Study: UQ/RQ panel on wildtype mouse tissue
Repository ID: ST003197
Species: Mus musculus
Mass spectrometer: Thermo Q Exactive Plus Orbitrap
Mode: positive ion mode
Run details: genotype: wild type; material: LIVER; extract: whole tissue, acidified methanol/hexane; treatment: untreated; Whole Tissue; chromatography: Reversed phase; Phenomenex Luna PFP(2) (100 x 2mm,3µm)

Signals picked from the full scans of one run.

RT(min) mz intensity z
10.26 764.814 3.2e4 -
10.26 897.480 1.5e4 -
10.26 910.542 2.0e4 -
10.27 882.506 1.6e4 -
10.28 883.529 1.6e4 -
10.29 906.602 1.5e4 -
10.29 854.578 1.7e4 -
10.29 860.528 2.4e4 -
10.30 856.591 1.7e4 -
10.30 849.478 1.7e4 -
10.31 881.511 2.2e4 1
10.31 803.479 2.0e4 -
10.32 824.462 2.0e4 -
10.32 753.544 1.9e4 -
10.32 764.234 2.6e4 -
10.33 861.547 2.0e4 -
10.33 903.589 2.9e4 -
10.33 889.572 2.1e4 -
10.33 740.797 2.0e4 -
10.34 778.561 2.5e4 -
10.34 910.548 1.9e4 -
10.35 740.743 1.6e4 -
10.36 778.581 2.3e4 -
10.36 878.584 2.1e4 -
10.36 864.449 1.7e4 -
10.37 691.510 2.5e4 -
10.37 754.555 2.0e4 -
10.37 874.497 1.6e4 1
10.38 886.569 2.5e4 -
10.38 878.576 2.3e4 1
10.38 850.483 1.7e4 -
10.39 883.521 1.6e4 -
10.39 866.468 1.5e4 -
10.39 778.569 2.1e4 -
10.40 806.449 1.6e4 -
10.40 910.540 1.8e4 -
10.41 803.483 1.6e4 -
10.41 840.447 1.6e4 -
10.41 798.588 1.6e4 -
10.42 818.441 2.1e4 -
10.42 874.494 1.5e4 -
10.42 848.468 2.4e4 -
10.42 740.303 1.9e4 -
10.42 790.418 1.8e4 -
10.42 865.456 1.5e4 -
10.43 740.249 2.1e4 -
10.43 818.428 1.7e4 -
10.43 776.548 1.7e4 -
10.43 890.474 1.6e4 -
10.43 860.532 2.2e4 -
10.43 866.453 2.0e4 -
10.44 848.460 2.4e4 -
10.44 850.478 1.9e4 -
10.44 858.508 2.6e4 -
10.44 856.592 1.7e4 -
10.44 866.471 1.7e4 -
10.44 831.565 1.5e4 -
10.45 877.566 2.2e4 -
10.45 874.498 1.7e4 -
10.45 840.431 2.2e4 -
10.45 884.519 1.7e4 -
10.45 911.552 1.6e4 -
10.45 824.466 1.7e4 1
10.47 730.553 1.6e4 -
10.48 776.554 1.6e4 -
10.48 704.574 1.8e4 -
10.50 889.588 1.8e4 -
10.50 864.450 1.7e4 -
10.51 860.519 2.0e4 -
10.51 774.552 1.5e4 -
10.52 779.562 1.6e4 -
10.52 708.500 1.8e4 -
10.52 754.555 1.7e4 -
10.53 778.571 2.7e4 -
10.54 805.563 3.3e4 -
10.54 877.573 2.1e4 -
10.54 754.551 1.7e4 -
10.55 866.470 1.6e4 -
10.55 906.602 1.8e4 -
10.56 774.548 2.3e4 -
10.56 821.587 2.0e4 -
10.56 877.559 1.9e4 -
10.57 878.580 2.1e4 -
10.58 839.557 1.6e4 -
10.59 816.558 3.1e4 -
10.59 925.510 1.5e4 -
10.59 906.607 1.7e4 -
10.59 704.573 1.5e4 -
10.60 878.572 2.2e4 -
10.60 798.588 1.6e4 -
10.61 779.554 2.0e4 -
10.61 889.573 1.7e4 -
10.61 854.579 1.6e4 -
10.61 878.586 1.8e4 -
10.63 907.524 1.9e4 -
10.63 817.555 1.9e4 -
10.64 779.549 2.1e4 -
10.64 820.590 3.5e4 -
10.65 766.828 1.8e4 -
10.65 860.518 1.5e4 -
10.65 850.488 2.0e4 -
10.65 752.550 2.5e4 -
10.66 775.546 1.8e4 -
10.66 889.584 2.0e4 -
10.67 802.469 2.1e4 -
10.67 814.537 2.7e4 -
10.67 910.539 2.1e4 -
10.68 883.517 1.9e4 -
10.68 882.500 2.2e4 -
10.68 776.548 1.8e4 -
10.69 840.439 1.7e4 1
10.69 754.544 1.6e4 -
10.69 866.456 2.5e4 -
10.69 850.493 1.6e4 1
10.70 779.561 2.0e4 -
10.70 850.481 2.0e4 -
10.71 858.508 2.4e4 -
10.71 820.435 1.7e4 -
10.71 820.450 1.7e4 -
10.72 878.581 1.9e4 -
10.72 848.475 1.5e4 1
10.72 752.537 2.6e4 -
10.73 766.250 1.6e4 -
10.73 867.467 1.7e4 -
10.73 802.472 1.9e4 -
10.74 858.518 2.0e4 -
10.74 903.573 1.7e4 -
10.74 704.585 1.7e4 -
10.74 850.485 1.9e4 1
10.74 856.576 1.6e4 -
10.75 823.458 1.8e4 -
10.76 858.507 2.0e4 -
10.77 903.593 2.2e4 -
10.77 848.456 1.7e4 -
10.77 820.448 2.4e4 -
10.77 906.609 1.7e4 -
10.77 766.828 1.6e4 -
10.78 864.451 1.6e4 -
10.78 878.587 1.6e4 -
10.78 850.481 1.8e4 -
10.78 883.513 1.6e4 -
10.79 814.549 2.2e4 -
10.80 787.506 2.7e4 -
10.80 704.574 1.6e4 -
10.80 866.466 1.9e4 -
10.80 848.463 1.5e4 -
10.81 889.571 1.7e4 -
10.82 878.590 1.7e4 -
10.82 704.585 1.6e4 -
10.83 820.587 2.9e4 1
10.83 866.451 2.2e4 -
10.83 821.447 2.7e4 -
10.85 907.523 1.5e4 -
10.85 860.497 1.9e4 -
10.85 802.486 1.6e4 -
10.85 838.553 3.0e4 1
10.87 884.511 2.2e4 -
10.87 840.433 1.8e4 -
10.87 906.605 1.6e4 -
10.88 892.454 1.6e4 -
10.88 890.439 1.5e4 -
10.88 866.456 2.5e4 -
10.88 907.508 1.8e4 -
10.88 876.554 1.6e4 -
10.89 908.498 3.2e4 -
10.89 884.504 3.0e4 -
10.89 941.478 2.1e4 -
10.89 915.458 1.6e4 -
10.89 910.506 2.9e4 -
10.89 848.454 2.7e4 -
10.90 846.455 2.7e4 -
10.90 798.444 3.6e4 -
10.90 892.460 2.0e4 -
10.91 886.515 3.7e4 -
10.91 851.478 1.5e4 -
10.91 860.493 2.6e4 -
10.91 866.448 2.0e4 -
10.92 943.483 3.2e4 -
10.92 797.443 3.8e4 -
10.92 850.467 1.9e4 -
10.92 799.448 1.7e4 1
10.92 772.442 2.4e4 -
10.93 945.496 2.2e4 -
10.93 910.507 3.3e4 -
10.94 917.463 1.6e4 1
10.94 942.475 1.7e4 -
10.94 847.456 2.1e4 -
10.94 830.575 1.8e4 -
10.95 797.463 3.3e4 -
10.95 861.487 3.1e4 1
10.95 911.516 1.7e4 -
10.95 866.462 1.7e4 -
10.96 773.442 2.4e4 -
10.97 859.530 2.0e4 -
10.98 944.489 3.1e4 -
10.98 752.549 2.0e4 -
10.98 869.460 2.0e4 1
10.98 893.462 1.8e4 -
10.98 787.489 1.7e4 -
10.98 786.481 1.6e4 -
